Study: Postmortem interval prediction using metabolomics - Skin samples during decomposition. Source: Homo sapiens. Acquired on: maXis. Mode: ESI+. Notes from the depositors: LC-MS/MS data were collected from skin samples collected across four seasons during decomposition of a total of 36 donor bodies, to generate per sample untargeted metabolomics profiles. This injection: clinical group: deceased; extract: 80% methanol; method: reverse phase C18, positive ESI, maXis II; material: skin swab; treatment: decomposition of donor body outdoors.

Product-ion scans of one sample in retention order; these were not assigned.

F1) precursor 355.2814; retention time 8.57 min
119.0691 14
127.0539 17
179.1106 9
186.1601 12
220.1752 11
227.2342 17
335.2967 9
339.3143 12
353.2127 4
353.2813 8
355.2811 100

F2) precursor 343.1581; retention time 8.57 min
105.0280 19
109.0564 14
121.0976 10
161.9962 14
163.0396 10
163.0779 100
163.1045 17
164.0796 8
282.2343 9
283.2590 15
340.8812 6

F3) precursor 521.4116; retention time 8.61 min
93.0692 5
173.0909 5
241.1651 5
275.1996 5
292.1861 6
319.1794 7
321.2392 7
337.0263 5
364.2818 6
451.3342 5
518.4247 6
519.3201 5
519.3959 17
521.4091 100

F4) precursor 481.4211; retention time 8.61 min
95.0773 58
95.0883 57
97.0858 53
109.1000 54
127.0740 68
152.1412 46
183.1738 52
196.1417 47
227.1659 53
245.2235 100
261.0748 47
281.2499 49
479.2441 47
479.3641 87

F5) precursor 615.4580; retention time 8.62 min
163.0765 33
305.2478 39
317.2112 36
319.1888 41
319.2144 55
321.2475 41
333.2063 74
336.2271 45
411.3579 35
412.3888 37
439.3429 49
595.4479 37
597.4224 33
613.4389 100

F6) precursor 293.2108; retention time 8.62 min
99.0501 11
99.0764 16
119.0788 14
137.0906 13
149.0833 14
151.1116 13
173.1350 15
177.1316 13
182.1243 17
185.1306 14
205.0883 13
223.1273 19
233.1478 17
293.2073 100

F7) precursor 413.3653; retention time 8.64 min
95.0858 35
105.0722 83
123.1204 33
161.1313 42
173.1402 33
227.1695 38
239.2264 100
240.2334 47
262.2559 38
369.3652 33
395.3630 58
396.3918 33
411.3188 38
411.3638 83

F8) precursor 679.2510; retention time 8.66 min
187.0995 4
208.1491 3
337.0093 3
337.1071 38
338.1070 5
365.0328 6
365.1339 100
366.1356 16
367.0994 4
367.1328 4
675.5178 5
676.5123 6
677.4673 8
677.5081 8

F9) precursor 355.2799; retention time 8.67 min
111.1173 11
166.0873 7
295.3089 8
315.2703 6
353.2130 11
355.2797 100

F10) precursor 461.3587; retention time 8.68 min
99.0373 65
151.0956 23
178.1238 100
187.1536 36
265.2365 28
271.1918 23
318.3087 41
326.2974 29
361.2323 36
404.2074 38
443.3233 26
443.4315 41
459.2930 71
459.3309 36

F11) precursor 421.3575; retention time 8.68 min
109.0930 8
137.0974 14
141.1323 8
173.1319 37
174.1448 11
175.1488 23
184.1203 8
199.1204 8
217.1570 100
218.1632 26
326.2570 8
403.2588 13
403.3289 10
403.3705 8

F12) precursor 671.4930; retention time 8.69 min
168.1410 32
173.1317 31
198.1593 34
233.0816 63
277.1722 41
319.2273 70
511.3926 82
620.4753 31
653.4739 36
654.5147 45
668.5042 53
669.4011 69
669.4437 100
669.4785 63

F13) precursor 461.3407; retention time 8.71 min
111.0810 26
135.1148 36
155.0652 15
169.1271 17
192.1884 18
209.1519 15
224.1272 16
234.1314 35
241.1584 16
298.9933 18
443.3078 17
443.3392 20
447.0753 15
461.3464 100

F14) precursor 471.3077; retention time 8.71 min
97.0942 9
131.0905 12
147.1143 16
166.1132 10
231.2109 9
236.1671 10
273.2056 11
401.1845 11
414.3757 11
439.3426 9
468.3633 16
469.3053 8
469.3895 14
471.3086 100

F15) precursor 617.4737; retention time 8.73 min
172.0679 5
319.2145 5
321.2072 7
321.2535 5
333.1628 7
334.1862 5
335.2091 7
426.3793 8
614.4573 10
615.3339 6
615.3810 15
615.4182 15
615.4603 33
617.4744 100

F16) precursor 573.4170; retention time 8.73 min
97.1038 29
110.0959 26
256.2466 26
293.2119 58
317.1584 100
318.0941 29
319.1376 31
365.1358 37
519.4325 28
540.4363 31
571.3100 30
571.3501 28
571.4260 93
573.4232 100

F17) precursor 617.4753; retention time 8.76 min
170.1293 11
261.2210 12
267.1622 14
291.2558 18
319.2263 11
320.2295 13
333.1651 30
334.1974 13
335.2357 11
425.3807 15
442.3139 13
598.4911 14
615.4417 58
617.4777 100

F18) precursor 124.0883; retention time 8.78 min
83.0593 17
124.0849 100

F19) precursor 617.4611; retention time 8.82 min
151.1129 11
179.1102 12
259.2067 11
287.1862 11
333.1761 21
333.2061 21
335.1781 11
335.2216 21
336.2406 10
581.3448 10
614.4402 15
615.4161 28
615.4437 28
617.4624 100

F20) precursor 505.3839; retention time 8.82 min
217.1059 50
224.1613 54
250.1808 54
264.1258 53
296.0809 61
325.2010 46
382.3419 44
417.3661 45
445.3653 100
467.3752 59
486.3699 68
490.4529 43
502.3145 39
503.3707 53

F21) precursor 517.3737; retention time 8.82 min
97.1021 8
133.1026 11
148.1230 8
176.1234 8
207.2130 8
231.0970 16
233.1131 64
234.1028 10
235.1248 23
390.2245 8
403.4120 8
515.4163 10
517.3699 85
517.3812 100

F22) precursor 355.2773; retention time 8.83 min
97.0975 10
143.1108 6
226.1565 5
317.2490 11
353.2604 8
353.3177 11
355.2800 100

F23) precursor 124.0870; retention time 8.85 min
123.1127 8
124.0394 11
124.0883 100

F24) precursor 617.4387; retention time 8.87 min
171.1093 4
173.1321 5
318.2236 4
321.2796 4
333.1658 8
334.2064 4
335.2386 6
337.2793 8
405.2997 4
413.3732 4
614.4638 5
615.3832 9
615.4689 16
617.4398 100

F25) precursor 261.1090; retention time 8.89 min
202.8006 15
261.1083 100

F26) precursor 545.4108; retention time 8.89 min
163.1115 4
219.1102 4
252.2629 4
261.0995 6
261.1421 37
262.1432 13
264.2726 8
329.1868 5
337.1023 14
387.1785 4
407.2881 4
543.3986 6
543.4442 5
545.4167 100

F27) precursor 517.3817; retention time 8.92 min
113.1006 22
231.0989 28
232.0979 21
233.1123 45
235.1236 59
245.1641 24
294.2025 22
297.2773 30
323.2927 47
407.2709 22
459.3426 24
475.2524 28
485.3867 26
515.3506 100

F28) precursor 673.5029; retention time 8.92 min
194.1684 3
261.1089 3
277.1476 3
319.2138 5
326.2688 3
335.2262 5
350.2690 3
388.2133 3
391.2402 4
670.3795 3
670.5102 3
671.4411 5
671.4954 13
673.5000 100

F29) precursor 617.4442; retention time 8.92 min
133.0828 8
193.0890 8
195.0955 7
267.1565 7
277.2199 9
279.1639 7
319.2554 7
333.1716 12
334.2033 9
335.2259 18
365.1357 6
441.3278 7
615.4613 32
617.4411 100

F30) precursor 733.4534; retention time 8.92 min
173.1499 4
325.2789 2
331.2840 2
333.1185 2
337.1059 100
338.1048 22
419.2603 3
419.3459 26
420.3494 6
443.3230 3
730.4677 4
730.5695 4
731.4641 8
731.5267 8

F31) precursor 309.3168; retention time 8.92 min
95.0948 68
97.1047 58
113.1373 76
137.1352 43
138.0719 45
165.0917 50
183.1704 100
184.1774 84
194.9935 48
207.1373 62
235.2226 45
291.3123 45
292.2885 46
293.2000 71

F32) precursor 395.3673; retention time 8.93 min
137.1718 18
139.1501 21
145.1038 17
157.1059 19
183.1761 25
211.1941 17
221.1970 17
227.1789 19
255.2134 23
309.2426 17
309.2994 53
309.3202 59
393.3057 40
395.3711 100

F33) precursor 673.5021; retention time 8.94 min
227.1311 3
275.1628 3
301.2182 3
337.0897 3
343.1521 4
399.2171 4
417.1850 3
426.2795 3
426.3901 3
573.3892 3
671.4431 12
671.4834 10
671.5409 5
673.4991 100

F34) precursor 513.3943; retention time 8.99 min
189.1624 88
191.1819 75
203.1717 100
231.1908 33
260.1509 33
263.2000 42
264.2019 66
269.2171 30
339.2852 33
393.3582 34
453.3555 51
454.3908 30
470.2715 32
511.4473 57

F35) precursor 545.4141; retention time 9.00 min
176.0865 15
178.1250 16
191.1613 18
192.1448 18
242.1992 15
259.1361 18
261.1426 21
262.1153 14
337.0982 32
389.2978 14
527.4564 15
542.4269 18
543.3370 18
545.4097 100

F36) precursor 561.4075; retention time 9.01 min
155.1217 7
183.0898 6
203.1275 7
262.2543 7
275.1293 10
277.1950 8
277.2437 7
278.2279 9
337.1048 10
461.3471 6
559.3900 14
559.4280 8
559.4840 10
561.4126 100

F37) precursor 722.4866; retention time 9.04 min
327.0801 35
383.1361 15
439.1957 51
495.2609 42
496.2551 15
551.3225 40
552.3151 15
607.3902 28
608.4182 14
663.3797 21
663.4500 79
664.4555 56
685.4314 100
720.5018 14

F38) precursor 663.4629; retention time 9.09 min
227.1960 16
327.0560 11
383.1074 12
383.1450 14
439.1651 11
439.2091 24
440.2008 19
441.2082 12
495.2629 38
551.3249 44
607.3982 17
660.5486 11
661.4478 18
663.4559 100

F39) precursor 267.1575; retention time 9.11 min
113.0649 11
140.1555 10
249.1466 9
265.1990 6
267.1550 100

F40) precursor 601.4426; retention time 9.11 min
255.1383 7
285.1255 7
311.2704 9
317.1198 8
317.1718 100
318.1542 8
318.1781 18
319.1830 13
319.2167 25
365.1436 8
411.3863 6
598.4590 8
599.4478 37
601.4479 98

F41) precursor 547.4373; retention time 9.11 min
117.0752 22
127.1145 19
135.1096 19
173.1321 23
261.1438 22
291.1876 19
337.0874 45
337.1086 41
357.2139 19
545.3256 26
545.3652 29
545.3963 44
545.4233 61
547.4354 100

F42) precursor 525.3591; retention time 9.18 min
109.1016 16
224.1541 12
237.1060 16
245.1903 16
261.2076 11
281.1362 14
292.2123 12
351.1930 13
353.2384 12
509.3872 13
523.3228 16
523.4423 20
523.5842 10
525.3647 100

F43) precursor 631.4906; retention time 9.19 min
127.0739 9
161.0763 8
233.1777 8
277.2094 8
293.2112 8
299.2587 10
316.1898 9
321.2475 8
350.3341 10
429.2206 9
629.3876 9
629.4324 10
629.4789 23
631.4924 100

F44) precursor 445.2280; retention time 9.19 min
149.0194 14
165.1661 9
177.0318 8
177.1227 11
205.0824 11
259.0481 8
293.1745 7
299.2837 7
307.1893 6
333.0968 7
333.1161 6
389.1822 6
443.3332 21
445.2300 100

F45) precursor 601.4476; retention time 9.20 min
317.1761 100
317.2205 6
318.1505 7
318.1775 28
319.1863 9
319.2237 10
345.1983 7
347.2132 5
365.1305 5
411.3606 22
598.4421 6
598.4761 5
599.4387 20
601.4475 77

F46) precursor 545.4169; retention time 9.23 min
175.1447 17
181.1578 23
199.1642 28
233.1053 46
233.1165 58
240.2454 18
261.1504 34
262.2019 20
283.2566 19
337.0067 22
337.1110 35
543.3745 23
543.4125 26
545.4219 100

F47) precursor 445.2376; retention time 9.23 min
179.0716 34
205.1639 18
214.1694 17
259.0428 19
287.1035 34
329.2579 20
366.2342 18
371.1468 20
388.3559 19
389.1595 46
425.2554 18
425.3730 17
443.2432 19
443.3346 100

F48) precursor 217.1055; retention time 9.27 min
142.0898 100
201.1416 37

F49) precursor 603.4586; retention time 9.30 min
248.1461 21
317.1677 56
319.1791 84
319.2028 81
319.2302 38
320.1912 36
321.2601 28
365.1304 35
526.1938 21
585.4631 22
600.4632 26
600.4911 23
601.4553 93
601.4890 100

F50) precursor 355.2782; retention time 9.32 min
119.0244 7
211.1328 6
298.2193 9
353.2697 8
355.2822 100

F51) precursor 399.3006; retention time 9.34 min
115.0747 62
168.1384 100
201.1500 77
361.2234 62
397.2319 65
397.3191 52

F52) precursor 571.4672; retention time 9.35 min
234.1910 8
261.1449 15
262.1296 7
272.1789 8
290.1754 6
293.1839 7
317.2032 11
365.1097 9
410.9581 7
411.3536 100
412.3678 18
507.4487 6
568.4595 10
569.4594 9

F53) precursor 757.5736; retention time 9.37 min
101.0963 9
313.1900 5
337.0931 6
457.3052 5
471.3306 5
553.3636 5
621.4181 8
753.5802 11
754.4880 6
754.5809 28
755.5264 6
755.5860 10
756.0195 5
757.5682 100

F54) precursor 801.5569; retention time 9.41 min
175.1301 22
178.0901 26
273.0781 22
309.2418 24
337.1002 31
507.4059 22
601.4279 28
797.4919 22
797.6310 39
798.5989 100
799.4284 29
799.5496 68
799.6009 41
799.6547 32

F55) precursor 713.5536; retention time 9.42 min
173.1616 4
228.1963 3
231.1395 3
323.2492 4
412.3538 3
418.2401 3
429.2496 5
710.6639 3
711.4139 3
711.4840 3
711.5066 5
711.5735 6
711.6232 4
713.5496 100

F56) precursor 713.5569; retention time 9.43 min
165.0809 3
179.1059 3
219.1613 4
243.1454 3
251.1256 4
252.2176 3
281.1369 3
365.1300 4
429.1743 3
515.3785 3
711.4981 4
711.5430 7
711.5963 4
713.5504 100

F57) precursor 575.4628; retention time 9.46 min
94.0558 6
183.0591 5
195.1393 6
261.1089 14
277.2127 5
295.2297 6
317.2122 7
319.2214 16
337.0497 5
337.1017 17
365.1358 11
406.3793 6
573.4320 17
575.4665 100

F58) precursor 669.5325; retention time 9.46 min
93.0794 23
219.2149 35
220.1598 25
267.1840 33
337.2838 25
339.2446 36
453.2859 27
460.3478 28
529.3752 27
600.4715 24
666.5276 29
667.4453 36
667.5030 100
667.5492 23

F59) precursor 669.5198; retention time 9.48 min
205.1634 4
265.1483 4
267.1431 3
268.1752 3
325.1917 3
394.1632 4
411.2538 4
425.4114 3
599.4600 5
666.4814 6
666.5373 5
667.4810 5
667.5474 6
669.5220 100

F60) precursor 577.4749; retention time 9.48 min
109.0923 6
207.1226 6
277.1900 6
279.2298 22
295.2078 9
295.2346 12
297.2383 10
305.2065 7
305.2722 7
321.2519 8
365.1263 7
575.4159 26
575.4500 32
577.4724 100

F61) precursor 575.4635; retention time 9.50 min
123.1176 2
137.1301 1
277.1187 2
277.1909 2
277.2132 2
296.2464 2
319.2238 24
320.1903 2
320.2204 3
322.3112 2
337.1082 3
365.1287 2
573.4533 4
575.4643 100

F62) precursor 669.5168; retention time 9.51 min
227.1055 3
312.2364 2
323.2638 2
325.1880 2
365.1411 7
373.6862 2
385.2334 2
387.2313 2
630.3073 2
652.6041 2
667.1002 3
667.5053 6
667.5347 8
669.5230 100

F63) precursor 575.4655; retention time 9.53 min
93.0681 3
135.1145 4
143.1076 3
164.1393 3
177.1273 4
233.0615 3
261.1101 3
277.2155 3
297.2593 3
319.2271 22
320.2188 5
337.1023 6
573.4353 4
575.4675 100

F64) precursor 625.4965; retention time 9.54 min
173.0927 2
185.1194 2
261.1358 5
268.2784 3
337.1197 3
338.1229 3
341.2057 6
345.2118 2
465.3808 2
581.4510 3
591.4858 3
623.3890 3
623.4683 13
625.5004 100

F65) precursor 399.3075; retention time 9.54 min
296.0043 5
297.3335 18
299.1575 18
337.0764 13
380.3707 11
384.3207 18
397.2953 10
399.3025 100

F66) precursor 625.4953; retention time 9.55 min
175.1048 3
229.2042 3
297.3020 3
317.1721 2
337.2867 2
341.2005 4
342.2101 4
354.2689 2
411.3524 3
621.9221 3
622.5630 3
623.3719 3
623.4696 14
625.5015 100

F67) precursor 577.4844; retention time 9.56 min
95.0823 18
261.1013 24
263.2340 21
279.1768 22
279.2247 40
280.2247 18
281.2323 23
297.2307 24
297.2517 31
299.2419 25
319.2177 49
365.1257 19
575.4537 100
575.5091 56

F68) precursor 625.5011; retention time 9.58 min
266.2285 3
273.1700 2
277.1814 3
283.1421 3
311.2527 4
313.1292 3
337.2794 4
365.0418 3
560.4637 3
615.4411 2
622.5090 4
622.9301 3
623.5002 8
625.4932 100

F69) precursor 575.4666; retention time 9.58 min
83.0851 30
227.2052 25
256.1490 22
265.0031 24
294.2102 21
299.2230 44
319.2204 100
320.2323 28
337.0799 25
338.1110 22
365.1302 35
536.2847 22
573.4379 22
573.4787 35

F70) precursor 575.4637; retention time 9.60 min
125.0969 10
227.1935 12
228.2177 9
261.1143 11
292.1968 9
303.1830 7
319.2214 15
320.2314 13
337.0099 10
337.1047 10
365.1334 34
566.5515 8
573.4249 9
575.4673 100

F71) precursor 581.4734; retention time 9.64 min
148.1232 3
173.1453 3
229.1796 3
243.1612 4
257.1729 3
280.2289 3
281.2301 3
297.2205 6
337.1108 3
393.3952 2
394.9874 3
562.4636 3
563.5488 3
581.4667 100

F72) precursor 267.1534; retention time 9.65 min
226.2277 23
267.1508 100

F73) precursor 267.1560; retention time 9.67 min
226.2371 100

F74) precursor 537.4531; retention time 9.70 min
191.1692 5
281.0504 8
301.0311 9
307.2663 5
315.2287 4
337.0646 7
354.2277 3
365.1508 4
489.7608 4
518.4931 6
524.7956 6
535.3463 3
535.4412 18
537.4474 100

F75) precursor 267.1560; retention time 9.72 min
135.0711 16
250.1526 15
267.1547 100

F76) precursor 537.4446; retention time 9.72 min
163.1139 6
389.1831 3
489.8229 5
490.7956 6
517.4492 4
534.3878 3
534.4460 7
535.4440 13
537.4464 100

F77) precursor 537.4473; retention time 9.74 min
115.0621 8
190.8770 3
223.1153 3
260.9519 3
318.7610 4
468.7992 3
489.8173 5
505.3943 3
534.2742 4
534.4028 2
535.2932 3
535.4081 4
535.4424 4
537.4534 100

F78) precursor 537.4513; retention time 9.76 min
139.1474 3
189.1381 8
252.2579 7
319.1305 4
363.7695 3
402.8119 3
453.1461 4
497.3827 4
518.4515 3
534.4831 5
535.3646 6
535.4066 4
535.4473 10
537.4529 100

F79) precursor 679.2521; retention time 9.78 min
337.1060 65
338.1010 8
365.1379 100
366.1405 26
367.1373 5
676.5272 2
677.5327 3

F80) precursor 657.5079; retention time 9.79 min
140.0656 11
319.2291 12
320.2399 9
377.2636 12
399.1732 9
402.2465 9
403.2487 15
503.3987 10
621.4245 10
623.4914 14
654.5256 11
655.4820 22
655.5265 20
657.4988 100

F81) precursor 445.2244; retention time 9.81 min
179.0568 53
179.0777 31
216.9250 36
259.0180 34
259.0460 76
276.8826 29
315.0971 55
333.1068 84
345.1765 38
357.4267 28
375.0050 29
389.1728 100
443.2304 38
443.3099 80

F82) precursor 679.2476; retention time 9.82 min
337.1069 48
338.1066 9
365.0699 5
365.1350 100
366.1391 20
367.1432 3

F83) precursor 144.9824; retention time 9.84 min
103.9414 6
103.9561 17
121.9485 19
121.9672 100
122.9742 5
123.9534 4
123.9662 6
131.9590 5
144.9809 83

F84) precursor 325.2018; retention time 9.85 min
191.0699 8
251.0115 12
267.1289 8
268.1255 8
323.1403 14
325.2033 100

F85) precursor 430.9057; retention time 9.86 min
90.9728 15
165.1048 22
166.1192 27
226.8954 15
226.9117 16
226.9493 100
227.9491 10
294.8602 11
295.1499 9
362.9232 11
364.0849 12
365.1167 30
403.3255 11
429.3128 9

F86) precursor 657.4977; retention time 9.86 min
201.9114 10
233.0812 10
249.1670 9
271.1555 10
319.2256 17
338.3038 11
365.1319 22
375.2545 10
399.2498 12
453.9851 9
510.3865 12
655.5006 13
655.5363 13
657.5034 100

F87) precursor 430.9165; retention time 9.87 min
158.9627 11
163.0338 11
226.8478 9
226.9543 100
234.9887 9
294.8701 6
294.9234 10
294.9455 10
362.9277 8
365.1524 8
366.1142 10
366.1620 15
429.2828 9
429.3203 9

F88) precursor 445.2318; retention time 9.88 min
141.0702 15
178.0358 19
179.0668 10
226.9623 10
243.8720 10
253.1502 14
258.9951 14
259.0386 10
315.0918 13
333.1024 13
399.1645 10
428.1805 11
443.3351 19
445.2264 100

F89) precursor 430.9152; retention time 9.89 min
90.9837 9
158.9406 9
158.9568 13
226.9488 100
227.9579 13
294.9427 23
362.9111 18
365.0825 7
365.1221 6
414.3786 13
429.1905 5
429.2694 6
429.3197 9

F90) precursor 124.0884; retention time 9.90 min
78.1064 9
124.0891 100

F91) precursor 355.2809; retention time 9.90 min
158.9592 32
221.9207 71
226.9567 50
228.0014 16
228.9585 45
321.1813 66
353.2205 48
353.2708 100
